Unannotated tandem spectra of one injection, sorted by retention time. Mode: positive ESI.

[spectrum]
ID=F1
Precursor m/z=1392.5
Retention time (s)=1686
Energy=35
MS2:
[859.6, 0.47] / [1013.6, 0.22] / [1123.8, 0.24] / [1307.2, 0.46] / [1333.4, 0.60] /
[1337.4, 0.25] / [1343.5, 0.23] / [1346.0, 1.00] / [1347.1, 0.33] / [1372.2, 0.63]

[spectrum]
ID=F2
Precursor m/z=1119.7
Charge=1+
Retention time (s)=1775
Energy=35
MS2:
[1101.4, 1.00]

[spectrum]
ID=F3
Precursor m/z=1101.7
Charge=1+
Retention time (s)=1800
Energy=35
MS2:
[485.2, 0.12] / [486.2, 0.07] / [607.2, 0.11] / [647.3, 0.19] / [665.2, 1.00] /
[666.3, 0.20] / [892.4, 0.10] / [1043.4, 0.36] / [1083.5, 0.17] / [1084.6, 0.11]

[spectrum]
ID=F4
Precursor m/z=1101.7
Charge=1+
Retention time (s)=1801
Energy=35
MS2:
[485.3, 0.13] / [486.3, 0.10] / [607.3, 0.11] / [647.3, 0.24] / [665.2, 1.00] /
[666.3, 0.29] / [892.3, 0.14] / [1043.4, 0.44] / [1083.7, 0.19] / [1084.6, 0.11]

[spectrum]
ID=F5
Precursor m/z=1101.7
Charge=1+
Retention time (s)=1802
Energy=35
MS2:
[485.3, 0.14] / [486.2, 0.09] / [647.2, 0.22] / [665.2, 1.00] / [666.3, 0.34] /
[892.3, 0.14] / [1043.4, 0.33] / [1044.5, 0.11] / [1083.5, 0.22] / [1084.5, 0.15]

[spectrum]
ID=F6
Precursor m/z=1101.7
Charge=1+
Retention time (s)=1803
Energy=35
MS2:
[485.3, 0.13] / [486.3, 0.09] / [607.2, 0.09] / [647.3, 0.23] / [665.3, 1.00] /
[666.3, 0.30] / [892.4, 0.12] / [1043.5, 0.35] / [1083.5, 0.20] / [1084.6, 0.10]

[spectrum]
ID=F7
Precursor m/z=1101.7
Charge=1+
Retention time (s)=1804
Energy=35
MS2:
[485.3, 0.12] / [486.3, 0.08] / [607.3, 0.09] / [647.4, 0.22] / [665.3, 1.00] /
[666.3, 0.27] / [892.4, 0.18] / [1043.4, 0.39] / [1083.5, 0.23] / [1084.7, 0.16]

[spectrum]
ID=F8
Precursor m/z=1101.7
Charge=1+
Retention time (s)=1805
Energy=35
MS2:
[485.2, 0.13] / [486.1, 0.11] / [647.2, 0.24] / [648.3, 0.09] / [665.2, 1.00] /
[666.3, 0.27] / [892.3, 0.16] / [1043.4, 0.33] / [1083.6, 0.22] / [1084.7, 0.11]

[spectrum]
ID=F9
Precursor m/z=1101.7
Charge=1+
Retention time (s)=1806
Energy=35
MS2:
[485.3, 0.15] / [486.2, 0.10] / [647.3, 0.20] / [665.3, 1.00] / [666.4, 0.29] /
[892.4, 0.11] / [1043.4, 0.29] / [1044.6, 0.10] / [1083.7, 0.20] / [1084.7, 0.10]

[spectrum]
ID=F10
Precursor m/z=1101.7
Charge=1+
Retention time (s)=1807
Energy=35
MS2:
[485.3, 0.16] / [486.3, 0.11] / [607.3, 0.09] / [647.2, 0.24] / [665.3, 1.00] /
[666.3, 0.27] / [892.4, 0.15] / [1043.4, 0.30] / [1083.6, 0.25] / [1084.5, 0.16]

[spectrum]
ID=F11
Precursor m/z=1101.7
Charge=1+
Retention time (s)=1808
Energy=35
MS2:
[485.2, 0.11] / [486.2, 0.09] / [607.3, 0.09] / [647.2, 0.21] / [665.2, 1.00] /
[666.3, 0.26] / [892.4, 0.09] / [1043.4, 0.35] / [1083.5, 0.16] / [1084.5, 0.11]

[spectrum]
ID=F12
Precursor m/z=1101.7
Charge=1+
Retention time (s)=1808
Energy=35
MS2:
[485.2, 0.12] / [486.3, 0.12] / [607.3, 0.11] / [647.3, 0.23] / [665.3, 1.00] /
[666.2, 0.31] / [892.4, 0.14] / [1043.5, 0.35] / [1083.6, 0.23] / [1084.6, 0.10]

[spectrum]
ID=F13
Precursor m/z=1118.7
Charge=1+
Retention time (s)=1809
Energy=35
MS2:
[809.4, 0.02] / [821.4, 0.02] / [1043.4, 0.03] / [1065.2, 0.04] / [1083.3, 0.02] /
[1087.2, 0.02] / [1089.9, 0.03] / [1099.7, 0.06] / [1100.8, 0.12] / [1101.6, 1.00]

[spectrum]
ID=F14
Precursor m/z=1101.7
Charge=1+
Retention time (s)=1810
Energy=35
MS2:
[485.2, 0.15] / [486.2, 0.10] / [607.3, 0.11] / [647.3, 0.16] / [665.3, 1.00] /
[666.3, 0.25] / [892.4, 0.16] / [1043.4, 0.32] / [1083.6, 0.24] / [1084.6, 0.11]

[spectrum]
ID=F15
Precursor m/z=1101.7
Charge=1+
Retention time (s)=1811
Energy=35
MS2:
[485.3, 0.17] / [486.2, 0.15] / [607.3, 0.11] / [647.3, 0.20] / [665.3, 1.00] /
[666.3, 0.24] / [892.4, 0.13] / [1043.5, 0.37] / [1083.6, 0.23] / [1084.6, 0.14]

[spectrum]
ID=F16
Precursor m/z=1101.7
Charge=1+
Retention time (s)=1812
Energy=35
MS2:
[485.3, 0.12] / [486.3, 0.09] / [647.2, 0.23] / [665.3, 1.00] / [666.4, 0.27] /
[892.4, 0.11] / [1043.4, 0.35] / [1044.4, 0.10] / [1083.6, 0.19] / [1084.6, 0.10]

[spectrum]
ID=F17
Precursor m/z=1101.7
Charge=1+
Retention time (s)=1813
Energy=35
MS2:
[485.3, 0.17] / [486.2, 0.10] / [607.3, 0.12] / [647.3, 0.23] / [665.2, 1.00] /
[666.3, 0.28] / [892.4, 0.12] / [1043.5, 0.38] / [1083.5, 0.19] / [1084.6, 0.16]

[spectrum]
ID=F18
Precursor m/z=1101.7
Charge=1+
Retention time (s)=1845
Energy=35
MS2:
[485.3, 0.12] / [486.3, 0.10] / [647.3, 0.22] / [665.3, 1.00] / [666.4, 0.25] /
[892.3, 0.11] / [1043.4, 0.32] / [1044.5, 0.09] / [1083.6, 0.24] / [1084.7, 0.14]

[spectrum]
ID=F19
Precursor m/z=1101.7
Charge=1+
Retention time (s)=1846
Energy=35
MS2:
[485.3, 0.15] / [486.2, 0.11] / [607.4, 0.11] / [647.3, 0.21] / [665.3, 1.00] /
[666.4, 0.22] / [892.4, 0.11] / [1043.4, 0.37] / [1083.6, 0.28] / [1084.7, 0.12]

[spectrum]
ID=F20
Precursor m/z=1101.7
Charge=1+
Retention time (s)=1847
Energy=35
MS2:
[485.3, 0.11] / [486.3, 0.10] / [607.2, 0.09] / [647.3, 0.19] / [665.2, 1.00] /
[666.4, 0.27] / [892.4, 0.12] / [1043.4, 0.33] / [1083.7, 0.22] / [1084.6, 0.09]

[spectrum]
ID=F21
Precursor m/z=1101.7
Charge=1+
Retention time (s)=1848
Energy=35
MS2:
[485.3, 0.12] / [486.3, 0.08] / [607.2, 0.08] / [647.2, 0.22] / [665.3, 1.00] /
[666.2, 0.23] / [892.4, 0.11] / [1043.4, 0.36] / [1083.5, 0.24] / [1084.6, 0.12]

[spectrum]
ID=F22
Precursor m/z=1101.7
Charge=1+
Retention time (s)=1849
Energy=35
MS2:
[485.3, 0.13] / [486.2, 0.11] / [607.2, 0.08] / [647.3, 0.20] / [665.2, 1.00] /
[666.4, 0.26] / [892.3, 0.13] / [1043.4, 0.33] / [1083.5, 0.22] / [1084.5, 0.12]

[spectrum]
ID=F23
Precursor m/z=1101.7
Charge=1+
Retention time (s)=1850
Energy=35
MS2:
[485.3, 0.14] / [486.3, 0.12] / [647.3, 0.22] / [665.3, 1.00] / [666.2, 0.26] /
[892.3, 0.12] / [1043.4, 0.36] / [1044.4, 0.08] / [1083.6, 0.17] / [1084.6, 0.09]

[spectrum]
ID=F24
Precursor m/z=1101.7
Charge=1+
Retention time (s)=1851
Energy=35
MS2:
[485.2, 0.11] / [486.3, 0.10] / [607.2, 0.08] / [647.2, 0.19] / [665.2, 1.00] /
[666.3, 0.16] / [892.3, 0.14] / [1043.3, 0.29] / [1083.6, 0.21] / [1084.6, 0.10]

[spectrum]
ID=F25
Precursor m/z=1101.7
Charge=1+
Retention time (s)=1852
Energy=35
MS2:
[485.3, 0.15] / [486.3, 0.13] / [607.2, 0.11] / [647.3, 0.24] / [665.3, 1.00] /
[666.3, 0.26] / [892.4, 0.18] / [1043.4, 0.34] / [1083.6, 0.26] / [1084.5, 0.11]

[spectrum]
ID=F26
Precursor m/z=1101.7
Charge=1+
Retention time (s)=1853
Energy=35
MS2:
[485.3, 0.16] / [486.3, 0.11] / [607.3, 0.11] / [647.2, 0.21] / [665.3, 1.00] /
[666.3, 0.22] / [892.3, 0.13] / [1043.4, 0.37] / [1083.6, 0.22] / [1084.6, 0.10]

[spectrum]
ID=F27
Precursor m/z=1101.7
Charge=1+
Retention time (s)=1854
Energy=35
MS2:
[485.2, 0.11] / [486.2, 0.10] / [647.2, 0.19] / [665.3, 1.00] / [666.3, 0.23] /
[892.4, 0.16] / [1043.4, 0.30] / [1044.5, 0.12] / [1083.7, 0.20] / [1084.6, 0.13]

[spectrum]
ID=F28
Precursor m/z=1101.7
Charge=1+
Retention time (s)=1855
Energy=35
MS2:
[485.3, 0.12] / [607.2, 0.10] / [647.3, 0.18] / [648.3, 0.09] / [665.2, 1.00] /
[666.3, 0.30] / [892.3, 0.15] / [1043.4, 0.32] / [1083.6, 0.26] / [1084.6, 0.12]

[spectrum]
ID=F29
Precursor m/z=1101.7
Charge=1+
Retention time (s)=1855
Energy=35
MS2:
[485.3, 0.12] / [486.3, 0.13] / [607.4, 0.08] / [647.3, 0.20] / [665.2, 1.00] /
[666.3, 0.23] / [892.4, 0.13] / [1043.5, 0.31] / [1083.6, 0.26] / [1084.7, 0.12]

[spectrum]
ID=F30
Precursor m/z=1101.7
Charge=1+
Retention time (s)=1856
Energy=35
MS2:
[485.3, 0.13] / [607.3, 0.11] / [647.3, 0.18] / [665.3, 1.00] / [666.3, 0.39] /
[892.4, 0.15] / [1043.4, 0.33] / [1044.4, 0.18] / [1083.7, 0.19] / [1084.6, 0.16]

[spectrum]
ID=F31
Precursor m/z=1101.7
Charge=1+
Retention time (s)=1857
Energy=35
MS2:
[485.3, 0.15] / [607.3, 0.09] / [647.3, 0.23] / [665.2, 1.00] / [666.2, 0.22] /
[892.4, 0.13] / [1043.4, 0.32] / [1044.4, 0.10] / [1083.6, 0.23] / [1084.5, 0.10]

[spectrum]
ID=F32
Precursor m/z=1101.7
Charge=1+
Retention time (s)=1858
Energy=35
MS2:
[485.2, 0.12] / [486.3, 0.08] / [607.4, 0.07] / [647.3, 0.21] / [665.2, 1.00] /
[666.3, 0.18] / [892.3, 0.11] / [1043.4, 0.30] / [1083.6, 0.23] / [1084.6, 0.09]

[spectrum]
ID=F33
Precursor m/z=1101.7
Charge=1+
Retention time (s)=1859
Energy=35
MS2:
[485.3, 0.12] / [486.2, 0.09] / [647.3, 0.21] / [648.4, 0.09] / [665.3, 1.00] /
[666.2, 0.30] / [892.4, 0.13] / [1043.4, 0.34] / [1083.6, 0.24] / [1084.6, 0.14]

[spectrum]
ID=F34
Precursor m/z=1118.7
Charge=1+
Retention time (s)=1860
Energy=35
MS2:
[680.5, 0.03] / [824.4, 0.04] / [909.7, 0.03] / [964.4, 0.05] / [1043.3, 0.07] /
[1071.9, 0.04] / [1080.4, 0.04] / [1092.4, 0.03] / [1099.5, 0.04] / [1101.4, 1.00]

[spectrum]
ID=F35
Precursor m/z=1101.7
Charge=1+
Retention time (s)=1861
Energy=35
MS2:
[485.4, 0.10] / [486.3, 0.11] / [607.3, 0.10] / [647.3, 0.21] / [665.3, 1.00] /
[666.4, 0.27] / [892.5, 0.15] / [1043.4, 0.35] / [1083.6, 0.21] / [1084.6, 0.15]

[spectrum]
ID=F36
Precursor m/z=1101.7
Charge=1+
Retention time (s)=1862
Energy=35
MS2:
[485.2, 0.15] / [486.2, 0.09] / [647.2, 0.19] / [665.3, 1.00] / [666.4, 0.26] /
[892.3, 0.19] / [1043.4, 0.28] / [1044.5, 0.10] / [1083.5, 0.18] / [1084.6, 0.16]

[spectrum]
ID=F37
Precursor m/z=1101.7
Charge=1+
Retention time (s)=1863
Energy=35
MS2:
[485.4, 0.14] / [607.3, 0.11] / [647.2, 0.23] / [665.3, 1.00] / [666.4, 0.24] /
[891.4, 0.09] / [892.3, 0.15] / [1043.4, 0.35] / [1083.6, 0.26] / [1084.5, 0.14]

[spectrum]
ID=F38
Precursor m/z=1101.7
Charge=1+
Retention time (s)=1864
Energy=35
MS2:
[485.2, 0.11] / [486.2, 0.09] / [607.3, 0.10] / [647.3, 0.20] / [665.2, 1.00] /
[666.3, 0.27] / [892.4, 0.12] / [1043.5, 0.31] / [1083.6, 0.23] / [1084.6, 0.11]

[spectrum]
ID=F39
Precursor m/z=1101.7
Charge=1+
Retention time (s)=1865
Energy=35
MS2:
[485.2, 0.12] / [486.3, 0.10] / [607.3, 0.10] / [647.3, 0.21] / [665.2, 1.00] /
[666.2, 0.25] / [892.4, 0.10] / [1043.4, 0.33] / [1083.6, 0.25] / [1084.7, 0.11]

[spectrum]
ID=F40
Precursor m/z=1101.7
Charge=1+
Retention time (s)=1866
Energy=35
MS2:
[485.3, 0.16] / [486.3, 0.09] / [647.2, 0.15] / [665.2, 1.00] / [666.4, 0.22] /
[892.4, 0.11] / [1043.4, 0.28] / [1044.4, 0.07] / [1083.5, 0.17] / [1084.7, 0.12]

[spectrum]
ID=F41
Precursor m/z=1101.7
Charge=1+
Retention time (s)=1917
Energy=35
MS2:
[485.3, 0.20] / [607.3, 0.13] / [647.2, 0.24] / [665.3, 1.00] / [666.2, 0.33] /
[892.4, 0.15] / [1043.3, 0.33] / [1044.4, 0.12] / [1083.6, 0.25] / [1084.5, 0.14]

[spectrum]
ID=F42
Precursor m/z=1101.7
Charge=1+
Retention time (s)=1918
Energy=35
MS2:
[485.3, 0.15] / [486.2, 0.12] / [607.2, 0.10] / [647.2, 0.22] / [665.3, 1.00] /
[666.3, 0.28] / [892.4, 0.14] / [1043.4, 0.42] / [1083.6, 0.22] / [1084.6, 0.11]

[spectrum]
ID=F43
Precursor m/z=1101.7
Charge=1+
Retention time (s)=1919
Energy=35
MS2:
[485.2, 0.13] / [486.2, 0.10] / [607.3, 0.09] / [647.2, 0.20] / [665.3, 1.00] /
[666.3, 0.27] / [892.3, 0.12] / [1043.4, 0.30] / [1083.6, 0.21] / [1084.6, 0.11]

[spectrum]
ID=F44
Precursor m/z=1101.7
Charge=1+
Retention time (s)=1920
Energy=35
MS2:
[485.2, 0.13] / [486.2, 0.13] / [607.3, 0.09] / [647.3, 0.22] / [665.2, 1.00] /
[666.2, 0.23] / [892.4, 0.12] / [1043.4, 0.34] / [1083.6, 0.25] / [1084.7, 0.12]

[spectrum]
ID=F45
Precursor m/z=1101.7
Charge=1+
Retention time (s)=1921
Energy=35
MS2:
[485.2, 0.14] / [486.3, 0.13] / [607.4, 0.14] / [647.3, 0.24] / [665.3, 1.00] /
[666.3, 0.31] / [892.4, 0.13] / [1043.5, 0.30] / [1083.6, 0.20] / [1084.7, 0.11]

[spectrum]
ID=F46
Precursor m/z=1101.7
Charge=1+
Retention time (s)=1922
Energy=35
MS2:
[485.3, 0.15] / [486.2, 0.09] / [607.3, 0.11] / [647.3, 0.19] / [665.2, 1.00] /
[666.2, 0.28] / [892.4, 0.10] / [1043.4, 0.35] / [1083.6, 0.20] / [1084.6, 0.10]

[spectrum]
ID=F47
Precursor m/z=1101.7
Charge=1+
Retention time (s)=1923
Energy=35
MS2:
[485.3, 0.15] / [486.3, 0.09] / [607.2, 0.08] / [647.3, 0.19] / [665.2, 1.00] /
[666.2, 0.23] / [892.4, 0.11] / [1043.4, 0.26] / [1083.6, 0.25] / [1084.6, 0.13]

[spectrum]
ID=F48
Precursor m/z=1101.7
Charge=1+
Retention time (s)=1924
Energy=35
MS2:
[485.3, 0.11] / [486.3, 0.10] / [647.3, 0.21] / [648.3, 0.08] / [665.3, 1.00] /
[666.4, 0.24] / [892.4, 0.14] / [1043.4, 0.29] / [1083.6, 0.22] / [1084.7, 0.13]

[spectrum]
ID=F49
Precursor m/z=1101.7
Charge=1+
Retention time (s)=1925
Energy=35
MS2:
[485.3, 0.13] / [486.3, 0.10] / [607.3, 0.09] / [647.3, 0.20] / [665.2, 1.00] /
[666.3, 0.20] / [892.3, 0.15] / [1043.4, 0.36] / [1083.6, 0.19] / [1084.6, 0.11]

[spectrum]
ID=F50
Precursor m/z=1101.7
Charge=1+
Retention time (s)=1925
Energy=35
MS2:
[485.3, 0.12] / [486.2, 0.09] / [647.3, 0.18] / [665.3, 1.00] / [666.4, 0.25] /
[892.4, 0.14] / [1043.5, 0.24] / [1044.6, 0.13] / [1083.5, 0.22] / [1084.6, 0.12]

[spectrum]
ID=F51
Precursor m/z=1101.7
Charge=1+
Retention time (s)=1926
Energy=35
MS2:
[339.2, 0.07] / [485.2, 0.16] / [486.2, 0.10] / [647.2, 0.15] / [665.2, 1.00] /
[666.3, 0.20] / [892.4, 0.13] / [1043.4, 0.33] / [1083.6, 0.22] / [1084.7, 0.10]

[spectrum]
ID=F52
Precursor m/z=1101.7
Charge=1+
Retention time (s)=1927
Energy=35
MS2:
[485.3, 0.11] / [486.2, 0.10] / [607.3, 0.08] / [647.3, 0.25] / [665.3, 1.00] /
[666.3, 0.26] / [892.3, 0.14] / [1043.4, 0.33] / [1083.6, 0.21] / [1084.7, 0.11]

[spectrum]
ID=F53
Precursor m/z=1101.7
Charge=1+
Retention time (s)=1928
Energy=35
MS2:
[485.2, 0.13] / [486.1, 0.10] / [607.3, 0.10] / [647.3, 0.29] / [665.2, 1.00] /
[666.3, 0.31] / [892.4, 0.19] / [1043.4, 0.36] / [1083.6, 0.22] / [1084.6, 0.15]

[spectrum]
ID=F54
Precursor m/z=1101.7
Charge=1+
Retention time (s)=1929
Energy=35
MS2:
[485.3, 0.14] / [486.3, 0.10] / [607.4, 0.10] / [647.3, 0.17] / [665.3, 1.00] /
[666.2, 0.24] / [892.4, 0.13] / [1043.4, 0.37] / [1044.4, 0.11] / [1083.6, 0.27]

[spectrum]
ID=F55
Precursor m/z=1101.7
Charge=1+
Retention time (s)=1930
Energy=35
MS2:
[485.3, 0.11] / [486.2, 0.09] / [607.3, 0.09] / [647.2, 0.20] / [665.2, 1.00] /
[666.3, 0.29] / [892.4, 0.13] / [1043.4, 0.27] / [1083.6, 0.23] / [1084.6, 0.10]

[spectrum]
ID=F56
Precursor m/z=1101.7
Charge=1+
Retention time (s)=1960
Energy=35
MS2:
[485.3, 0.11] / [486.3, 0.11] / [647.2, 0.18] / [665.3, 1.00] / [666.3, 0.37] /
[892.4, 0.12] / [1043.4, 0.32] / [1044.4, 0.18] / [1083.6, 0.19] / [1084.6, 0.12]

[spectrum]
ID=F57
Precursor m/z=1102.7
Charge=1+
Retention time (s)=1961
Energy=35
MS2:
[485.2, 0.11] / [486.2, 0.13] / [647.3, 0.20] / [665.3, 1.00] / [666.3, 0.36] /
[892.3, 0.15] / [1043.4, 0.34] / [1044.4, 0.19] / [1083.5, 0.19] / [1084.6, 0.13]

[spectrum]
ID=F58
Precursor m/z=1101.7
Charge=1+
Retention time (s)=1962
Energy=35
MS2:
[486.3, 0.11] / [607.3, 0.11] / [647.3, 0.21] / [665.2, 1.00] / [666.3, 0.24] /
[892.3, 0.16] / [1043.4, 0.32] / [1044.4, 0.10] / [1083.5, 0.25] / [1084.5, 0.13]

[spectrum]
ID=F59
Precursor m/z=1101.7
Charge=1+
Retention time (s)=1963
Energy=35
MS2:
[485.4, 0.15] / [486.2, 0.10] / [607.3, 0.08] / [647.3, 0.22] / [665.2, 1.00] /
[666.3, 0.23] / [892.4, 0.15] / [1043.4, 0.38] / [1083.6, 0.20] / [1084.6, 0.12]

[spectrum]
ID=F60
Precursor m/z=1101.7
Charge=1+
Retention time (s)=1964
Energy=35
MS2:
[485.3, 0.14] / [486.3, 0.10] / [607.3, 0.10] / [647.3, 0.23] / [665.2, 1.00] /
[666.2, 0.31] / [892.4, 0.11] / [1043.4, 0.32] / [1083.5, 0.21] / [1084.6, 0.13]

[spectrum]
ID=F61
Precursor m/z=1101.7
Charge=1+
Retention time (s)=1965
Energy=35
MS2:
[485.3, 0.12] / [486.3, 0.11] / [607.3, 0.10] / [647.2, 0.23] / [665.3, 1.00] /
[666.2, 0.26] / [892.3, 0.14] / [1043.4, 0.35] / [1083.5, 0.18] / [1084.6, 0.12]

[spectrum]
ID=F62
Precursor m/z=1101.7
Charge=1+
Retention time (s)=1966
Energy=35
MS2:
[485.3, 0.16] / [486.2, 0.12] / [607.3, 0.09] / [647.3, 0.22] / [665.3, 1.00] /
[666.3, 0.26] / [892.3, 0.15] / [1043.4, 0.33] / [1083.5, 0.24] / [1084.6, 0.14]

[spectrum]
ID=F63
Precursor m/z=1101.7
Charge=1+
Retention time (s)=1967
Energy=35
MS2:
[485.3, 0.14] / [486.3, 0.10] / [607.2, 0.10] / [647.3, 0.19] / [665.3, 1.00] /
[666.3, 0.26] / [892.4, 0.12] / [1043.5, 0.31] / [1083.5, 0.17] / [1084.5, 0.10]

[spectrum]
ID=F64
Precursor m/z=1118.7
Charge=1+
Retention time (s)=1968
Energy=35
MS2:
[666.2, 0.05] / [864.3, 0.04] / [1003.6, 0.04] / [1043.3, 0.06] / [1071.2, 0.04] /
[1072.8, 0.05] / [1092.5, 0.06] / [1098.9, 0.10] / [1100.9, 0.35] / [1101.6, 1.00]

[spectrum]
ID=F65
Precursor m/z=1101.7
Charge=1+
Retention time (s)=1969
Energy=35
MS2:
[485.3, 0.13] / [486.1, 0.11] / [607.4, 0.10] / [647.3, 0.21] / [665.3, 1.00] /
[666.2, 0.28] / [892.3, 0.12] / [1043.4, 0.34] / [1083.6, 0.21] / [1084.6, 0.13]

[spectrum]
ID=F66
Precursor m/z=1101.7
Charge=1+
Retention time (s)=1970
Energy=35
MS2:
[485.3, 0.11] / [486.3, 0.10] / [607.2, 0.09] / [647.3, 0.22] / [665.3, 1.00] /
[666.4, 0.28] / [892.4, 0.14] / [1043.4, 0.31] / [1083.6, 0.19] / [1084.5, 0.14]

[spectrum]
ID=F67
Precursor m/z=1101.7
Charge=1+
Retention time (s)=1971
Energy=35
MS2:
[485.3, 0.13] / [486.3, 0.12] / [607.2, 0.08] / [647.2, 0.21] / [665.3, 1.00] /
[666.3, 0.21] / [892.4, 0.11] / [1043.4, 0.30] / [1083.6, 0.25] / [1084.6, 0.12]

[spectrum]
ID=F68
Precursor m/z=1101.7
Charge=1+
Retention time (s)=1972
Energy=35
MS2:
[485.2, 0.14] / [486.2, 0.11] / [607.2, 0.10] / [647.3, 0.20] / [665.2, 1.00] /
[666.2, 0.25] / [892.3, 0.14] / [1043.4, 0.29] / [1083.5, 0.24] / [1084.5, 0.13]

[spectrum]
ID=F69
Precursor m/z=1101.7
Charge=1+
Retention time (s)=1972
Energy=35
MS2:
[485.2, 0.12] / [486.2, 0.09] / [607.2, 0.10] / [647.3, 0.18] / [665.3, 1.00] /
[666.3, 0.27] / [892.3, 0.11] / [1043.4, 0.34] / [1083.6, 0.25] / [1084.7, 0.14]

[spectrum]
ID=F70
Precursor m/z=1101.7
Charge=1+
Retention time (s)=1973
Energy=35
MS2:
[485.3, 0.13] / [486.3, 0.09] / [647.3, 0.18] / [665.3, 1.00] / [666.3, 0.28] /
[892.5, 0.14] / [1043.4, 0.32] / [1044.6, 0.09] / [1083.6, 0.17] / [1084.6, 0.15]

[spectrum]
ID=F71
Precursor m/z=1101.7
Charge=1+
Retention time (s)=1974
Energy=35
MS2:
[485.2, 0.13] / [486.2, 0.10] / [607.3, 0.10] / [647.2, 0.20] / [665.2, 1.00] /
[666.2, 0.21] / [892.4, 0.13] / [1043.4, 0.30] / [1083.6, 0.19] / [1084.7, 0.09]

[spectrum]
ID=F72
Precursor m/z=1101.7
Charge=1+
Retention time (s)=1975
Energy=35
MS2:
[485.3, 0.15] / [486.2, 0.10] / [607.2, 0.10] / [647.2, 0.21] / [665.3, 1.00] /
[666.3, 0.26] / [892.4, 0.12] / [1043.4, 0.32] / [1083.5, 0.24] / [1084.5, 0.12]

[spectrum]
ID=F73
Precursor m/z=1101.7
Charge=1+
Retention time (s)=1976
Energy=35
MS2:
[485.3, 0.13] / [486.2, 0.10] / [647.2, 0.21] / [665.2, 1.00] / [666.3, 0.26] /
[892.3, 0.13] / [1043.4, 0.36] / [1044.4, 0.10] / [1083.6, 0.28] / [1084.6, 0.11]

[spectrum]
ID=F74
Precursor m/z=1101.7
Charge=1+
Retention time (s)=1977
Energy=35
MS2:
[485.3, 0.13] / [486.3, 0.10] / [647.4, 0.19] / [648.4, 0.09] / [665.2, 1.00] /
[666.4, 0.27] / [892.4, 0.13] / [1043.4, 0.31] / [1083.5, 0.16] / [1084.6, 0.12]

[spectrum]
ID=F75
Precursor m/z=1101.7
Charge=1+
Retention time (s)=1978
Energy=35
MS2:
[485.2, 0.13] / [486.3, 0.10] / [607.2, 0.12] / [647.3, 0.24] / [665.2, 1.00] /
[666.3, 0.29] / [892.4, 0.15] / [1043.3, 0.38] / [1083.5, 0.26] / [1084.6, 0.14]

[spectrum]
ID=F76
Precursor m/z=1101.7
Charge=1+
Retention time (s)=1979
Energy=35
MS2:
[485.3, 0.11] / [486.3, 0.10] / [647.2, 0.23] / [665.3, 1.00] / [666.3, 0.25] /
[892.4, 0.12] / [1043.4, 0.31] / [1044.5, 0.08] / [1083.5, 0.21] / [1084.6, 0.11]

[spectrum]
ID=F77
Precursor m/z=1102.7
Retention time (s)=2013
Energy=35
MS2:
[485.3, 0.13] / [486.3, 0.13] / [647.3, 0.17] / [665.3, 1.00] / [666.3, 0.39] /
[892.4, 0.19] / [1043.4, 0.34] / [1044.4, 0.21] / [1083.5, 0.22] / [1084.6, 0.17]

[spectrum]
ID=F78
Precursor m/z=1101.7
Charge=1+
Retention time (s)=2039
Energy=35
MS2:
[485.3, 0.16] / [486.2, 0.11] / [607.3, 0.11] / [647.3, 0.26] / [665.3, 1.00] /
[666.3, 0.24] / [892.3, 0.12] / [1043.4, 0.33] / [1083.5, 0.22] / [1084.7, 0.15]

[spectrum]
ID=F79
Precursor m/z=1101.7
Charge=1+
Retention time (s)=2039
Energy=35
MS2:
[485.2, 0.14] / [486.2, 0.14] / [647.2, 0.15] / [665.2, 1.00] / [666.3, 0.41] /
[892.4, 0.12] / [1043.4, 0.33] / [1044.3, 0.23] / [1083.5, 0.18] / [1084.6, 0.12]

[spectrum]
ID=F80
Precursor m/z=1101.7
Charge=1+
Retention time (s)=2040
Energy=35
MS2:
[485.2, 0.13] / [486.2, 0.11] / [607.4, 0.08] / [647.3, 0.18] / [665.2, 1.00] /
[666.2, 0.19] / [892.4, 0.16] / [1043.4, 0.34] / [1083.6, 0.27] / [1084.6, 0.11]

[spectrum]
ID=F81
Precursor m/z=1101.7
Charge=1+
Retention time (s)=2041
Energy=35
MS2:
[485.2, 0.12] / [647.3, 0.18] / [665.3, 1.00] / [666.4, 0.22] / [891.8, 0.10] /
[892.5, 0.12] / [1043.4, 0.30] / [1044.4, 0.10] / [1083.7, 0.25] / [1084.6, 0.13]

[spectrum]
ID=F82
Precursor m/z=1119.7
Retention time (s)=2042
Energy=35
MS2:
[1007.7, 0.03] / [1071.0, 0.03] / [1087.1, 0.02] / [1091.9, 0.03] / [1093.7, 0.05] /
[1096.9, 0.04] / [1101.4, 1.00] / [1102.5, 0.02]

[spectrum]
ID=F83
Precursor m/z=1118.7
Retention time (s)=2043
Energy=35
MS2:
[951.8, 0.09] / [1007.5, 0.10] / [1055.7, 0.15] / [1074.3, 0.12] / [1081.0, 0.13] /
[1090.4, 0.39] / [1098.5, 0.09] / [1099.5, 0.12] / [1100.4, 0.23] / [1101.5, 1.00]

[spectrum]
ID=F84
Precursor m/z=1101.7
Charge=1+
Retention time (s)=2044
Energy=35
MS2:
[485.3, 0.09] / [486.3, 0.10] / [607.3, 0.10] / [647.3, 0.16] / [665.3, 1.00] /
[666.2, 0.29] / [892.4, 0.16] / [1043.4, 0.29] / [1083.6, 0.16] / [1084.7, 0.10]

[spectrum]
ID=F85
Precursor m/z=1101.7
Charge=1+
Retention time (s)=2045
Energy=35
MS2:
[485.2, 0.14] / [647.3, 0.22] / [648.2, 0.11] / [665.2, 1.00] / [666.3, 0.43] /
[892.4, 0.13] / [1043.3, 0.35] / [1044.4, 0.23] / [1083.6, 0.27] / [1084.6, 0.17]

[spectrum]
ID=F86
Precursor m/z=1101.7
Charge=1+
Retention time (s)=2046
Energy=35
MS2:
[485.2, 0.16] / [486.2, 0.14] / [607.3, 0.12] / [647.3, 0.18] / [665.3, 1.00] /
[666.2, 0.32] / [892.3, 0.17] / [1043.4, 0.32] / [1083.5, 0.23] / [1084.6, 0.13]

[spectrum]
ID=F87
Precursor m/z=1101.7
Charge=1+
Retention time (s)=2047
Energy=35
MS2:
[485.2, 0.10] / [486.3, 0.09] / [607.3, 0.10] / [647.3, 0.20] / [665.3, 1.00] /
[666.3, 0.21] / [892.4, 0.14] / [1043.4, 0.35] / [1083.6, 0.28] / [1084.6, 0.12]

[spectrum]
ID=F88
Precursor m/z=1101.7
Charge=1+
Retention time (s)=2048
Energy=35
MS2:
[485.2, 0.13] / [486.3, 0.12] / [607.3, 0.09] / [647.3, 0.18] / [665.3, 1.00] /
[666.3, 0.25] / [892.4, 0.13] / [1043.4, 0.36] / [1083.5, 0.25] / [1084.6, 0.12]

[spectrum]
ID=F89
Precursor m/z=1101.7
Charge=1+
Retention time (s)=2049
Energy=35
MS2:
[485.3, 0.12] / [486.3, 0.09] / [647.3, 0.19] / [648.4, 0.09] / [665.2, 1.00] /
[666.3, 0.26] / [892.3, 0.15] / [1043.4, 0.33] / [1083.5, 0.26] / [1084.7, 0.12]

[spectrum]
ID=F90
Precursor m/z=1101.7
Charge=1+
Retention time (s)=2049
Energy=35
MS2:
[485.2, 0.18] / [486.2, 0.09] / [607.3, 0.09] / [647.3, 0.20] / [665.3, 1.00] /
[666.3, 0.20] / [892.4, 0.10] / [1043.4, 0.31] / [1083.6, 0.23] / [1084.5, 0.12]

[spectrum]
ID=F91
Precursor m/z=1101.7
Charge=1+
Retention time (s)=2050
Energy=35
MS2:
[485.3, 0.10] / [486.2, 0.09] / [607.2, 0.08] / [647.3, 0.18] / [665.2, 1.00] /
[666.3, 0.24] / [892.3, 0.16] / [1043.4, 0.28] / [1083.5, 0.25] / [1084.4, 0.16]

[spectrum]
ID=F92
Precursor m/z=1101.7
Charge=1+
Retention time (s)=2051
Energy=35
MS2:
[485.3, 0.11] / [486.2, 0.09] / [607.4, 0.10] / [647.3, 0.21] / [665.3, 1.00] /
[666.2, 0.21] / [892.4, 0.09] / [1043.4, 0.35] / [1083.6, 0.24] / [1084.7, 0.09]

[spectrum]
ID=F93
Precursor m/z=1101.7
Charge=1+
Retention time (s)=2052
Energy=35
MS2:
[485.2, 0.17] / [486.3, 0.08] / [607.3, 0.12] / [647.3, 0.18] / [665.3, 1.00] /
[666.3, 0.31] / [892.4, 0.12] / [1043.4, 0.38] / [1083.5, 0.26] / [1084.6, 0.17]

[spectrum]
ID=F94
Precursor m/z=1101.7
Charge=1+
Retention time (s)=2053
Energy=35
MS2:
[339.2, 0.08] / [485.3, 0.11] / [486.3, 0.09] / [647.3, 0.21] / [665.2, 1.00] /
[666.3, 0.26] / [892.4, 0.12] / [1043.4, 0.31] / [1083.5, 0.30] / [1084.6, 0.12]

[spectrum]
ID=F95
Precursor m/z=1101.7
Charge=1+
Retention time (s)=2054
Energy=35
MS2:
[485.3, 0.14] / [486.3, 0.09] / [607.4, 0.09] / [647.3, 0.18] / [665.2, 1.00] /
[666.3, 0.25] / [892.4, 0.13] / [1043.4, 0.33] / [1083.5, 0.21] / [1084.6, 0.09]

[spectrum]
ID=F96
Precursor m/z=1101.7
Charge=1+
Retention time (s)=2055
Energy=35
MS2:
[485.2, 0.18] / [486.3, 0.11] / [607.3, 0.11] / [647.2, 0.24] / [665.3, 1.00] /
[666.3, 0.25] / [892.4, 0.14] / [1043.4, 0.41] / [1083.6, 0.30] / [1084.6, 0.11]

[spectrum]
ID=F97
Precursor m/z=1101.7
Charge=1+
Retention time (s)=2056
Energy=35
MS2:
[485.2, 0.12] / [486.3, 0.10] / [607.3, 0.09] / [647.3, 0.17] / [665.2, 1.00] /
[666.3, 0.20] / [892.4, 0.11] / [1043.4, 0.40] / [1083.6, 0.25] / [1084.6, 0.09]

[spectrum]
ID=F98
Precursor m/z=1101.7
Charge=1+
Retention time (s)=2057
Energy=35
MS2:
[485.3, 0.10] / [607.2, 0.09] / [647.2, 0.16] / [665.2, 1.00] / [666.4, 0.21] /
[892.3, 0.11] / [1043.4, 0.30] / [1044.5, 0.12] / [1083.6, 0.23] / [1084.6, 0.11]

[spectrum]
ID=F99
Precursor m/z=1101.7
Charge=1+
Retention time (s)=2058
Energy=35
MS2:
[485.3, 0.10] / [486.3, 0.10] / [607.3, 0.11] / [647.3, 0.17] / [665.3, 1.00] /
[666.3, 0.23] / [892.4, 0.09] / [1043.4, 0.34] / [1083.6, 0.25] / [1084.6, 0.11]

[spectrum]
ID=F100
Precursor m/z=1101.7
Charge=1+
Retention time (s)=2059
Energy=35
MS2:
[485.2, 0.13] / [607.2, 0.10] / [647.2, 0.21] / [665.3, 1.00] / [666.4, 0.24] /
[892.4, 0.15] / [1043.4, 0.31] / [1044.5, 0.09] / [1083.5, 0.21] / [1084.6, 0.12]

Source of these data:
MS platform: LTQ-FT (Thermo Fisher Scientific)
Sample: blank or medium control
Title: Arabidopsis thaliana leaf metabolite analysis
